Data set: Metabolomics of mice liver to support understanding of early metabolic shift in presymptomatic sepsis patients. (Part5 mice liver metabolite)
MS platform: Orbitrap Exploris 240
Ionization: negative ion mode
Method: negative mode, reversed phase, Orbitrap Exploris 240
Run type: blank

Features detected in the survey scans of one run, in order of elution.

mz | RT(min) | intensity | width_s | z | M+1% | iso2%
178.961 | 12.77 | 3.4e4 | 7 | - | - | -
426.104 | 12.77 | 3.1e4 | 11 | - | - | -
222.841 | 12.77 | 3.0e4 | 4 | - | - | -
138.899 | 12.77 | 2.6e4 | 5 | - | - | -
463.890 | 12.78 | 4.2e4 | 47 | - | - | -
130.984 | 12.78 | 3.3e4 | 8 | - | - | -
333.865 | 12.78 | 2.3e4 | 6 | - | - | -
233.890 | 12.79 | 5.1e4 | 71 | - | - | -
619.767 | 12.79 | 4.3e4 | 45 | - | - | -
556.720 | 12.79 | 4.3e4 | 41 | - | - | -
193.840 | 12.79 | 3.4e4 | 5 | - | - | -
251.938 | 12.80 | 4.9e4 | 74 | - | - | -
145.924 | 12.80 | 4.0e4 | 5 | - | - | -
624.755 | 12.80 | 3.9e4 | 36 | - | - | -
544.819 | 12.80 | 3.3e4 | 7 | - | - | -
582.882 | 12.80 | 3.2e4 | 6 | - | - | -
270.971 | 12.82 | 5.1e4 | 29 | - | - | -
522.776 | 12.82 | 2.7e4 | 8 | - | - | -
339.807 | 12.83 | 4.9e4 | 7 | - | - | -
611.718 | 12.83 | 4.2e4 | 5 | - | - | -
452.923 | 12.83 | 2.7e4 | 5 | - | - | -
212.921 | 12.84 | 5.9e4 | 19 | - | - | -
199.887 | 12.84 | 4.2e4 | 12 | - | - | -
173.876 | 12.84 | 3.8e4 | 22 | - | - | -
224.909 | 12.84 | 3.6e4 | 20 | - | - | -
147.942 | 12.84 | 3.1e4 | 34 | - | - | -
343.893 | 12.84 | 3.0e4 | 8 | - | - | -
191.946 | 12.84 | 2.7e4 | 6 | - | - | -
778.710 | 12.84 | 2.6e4 | 4 | - | - | -
446.833 | 12.84 | 2.6e4 | 5 | - | - | -
488.808 | 12.84 | 2.5e4 | 7 | - | - | -
128.871 | 12.85 | 3.6e4 | 18 | - | - | -
455.786 | 12.85 | 3.5e4 | 5 | - | - | -
146.942 | 12.85 | 3.1e4 | 23 | - | - | -
134.988 | 12.85 | 2.8e4 | 7 | - | - | -
75.009 | 12.85 | 2.7e4 | 4 | - | - | -
126.905 | 12.85 | 2.4e4 | 5 | - | - | -
184.890 | 12.86 | 4.1e4 | 58 | - | - | -
100.953 | 12.86 | 4.0e4 | 9 | - | - | -
517.779 | 12.86 | 3.3e4 | 7 | - | - | -
394.817 | 12.86 | 3.1e4 | 23 | - | - | -
860.677 | 12.86 | 2.7e4 | 11 | - | - | -
489.826 | 12.87 | 4.8e4 | 23 | - | - | -
221.842 | 12.87 | 4.0e4 | 16 | - | - | -
591.762 | 12.87 | 3.3e4 | 13 | - | - | -
344.864 | 12.87 | 3.3e4 | 33 | - | - | -
319.890 | 12.87 | 2.9e4 | 11 | - | - | -
552.820 | 12.87 | 2.7e4 | 7 | - | - | -
250.884 | 12.88 | 3.9e4 | 13 | - | - | -
346.864 | 12.88 | 3.9e4 | 12 | - | - | -
237.959 | 12.88 | 3.6e4 | 14 | - | - | -
624.707 | 12.88 | 3.4e4 | 6 | - | - | -
748.724 | 12.88 | 3.4e4 | 7 | - | - | -
474.781 | 12.88 | 3.2e4 | 7 | - | - | -
766.695 | 12.88 | 2.6e4 | 3 | - | - | -
320.834 | 12.89 | 3.5e4 | 5 | - | - | -
333.864 | 12.89 | 3.4e4 | 9 | - | - | -
214.880 | 12.89 | 3.0e4 | 11 | - | - | -
519.778 | 12.90 | 5.5e4 | 59 | - | - | -
168.836 | 12.90 | 5.0e4 | 11 | - | - | -
518.832 | 12.90 | 3.9e4 | 10 | - | - | -
156.895 | 12.90 | 3.3e4 | 15 | - | - | -
488.780 | 12.90 | 2.8e4 | 5 | - | - | -
248.922 | 12.90 | 2.8e4 | 7 | - | - | -
136.872 | 12.90 | 2.7e4 | 6 | - | - | -
561.865 | 12.91 | 3.5e4 | 6 | - | - | -
86.947 | 12.91 | 3.2e4 | 18 | - | - | -
437.814 | 12.91 | 3.0e4 | 9 | - | - | -
165.894 | 12.92 | 5.1e4 | 18 | - | - | -
297.925 | 12.92 | 4.1e4 | 28 | - | - | -
312.837 | 12.92 | 4.1e4 | 7 | - | - | -
230.905 | 12.92 | 4.0e4 | 9 | - | - | -
602.765 | 12.92 | 3.4e4 | 8 | - | - | -
102.942 | 12.92 | 3.0e4 | 16 | - | - | -
143.914 | 12.92 | 2.7e4 | 5 | - | - | -
172.894 | 12.95 | 3.9e4 | 13 | - | - | -
525.772 | 12.95 | 2.8e4 | 6 | - | - | -
119.033 | 12.95 | 2.6e4 | 7 | - | - | -
212.921 | 12.96 | 4.3e4 | 3 | - | - | -
598.854 | 12.96 | 3.4e4 | 9 | - | - | -
530.794 | 12.96 | 3.0e4 | 5 | - | - | -
750.724 | 12.96 | 2.8e4 | 5 | - | - | -
132.960 | 12.96 | 2.8e4 | 5 | - | - | -
362.941 | 12.97 | 4.4e4 | 57 | - | - | -
372.901 | 12.97 | 3.5e4 | 14 | - | - | -
204.974 | 12.97 | 3.4e4 | 7 | - | - | -
426.104 | 12.97 | 3.3e4 | 9 | - | - | -
369.877 | 12.97 | 3.0e4 | 4 | - | - | -
594.839 | 12.97 | 2.6e4 | 5 | - | - | -
264.889 | 12.97 | 2.6e4 | 7 | - | - | -
191.932 | 12.98 | 5.0e4 | 26 | - | - | -
754.740 | 12.98 | 4.9e4 | 10 | - | - | -
178.904 | 12.98 | 4.2e4 | 23 | - | - | -
147.939 | 12.98 | 4.2e4 | 43 | - | - | -
328.891 | 12.98 | 3.3e4 | 15 | - | - | -
483.792 | 12.98 | 3.1e4 | 14 | - | - | -
176.949 | 12.99 | 3.9e4 | 31 | - | - | -
342.824 | 12.99 | 3.6e4 | 7 | - | - | -
187.873 | 12.99 | 3.5e4 | 9 | - | - | -
348.839 | 12.99 | 3.1e4 | 4 | - | - | -
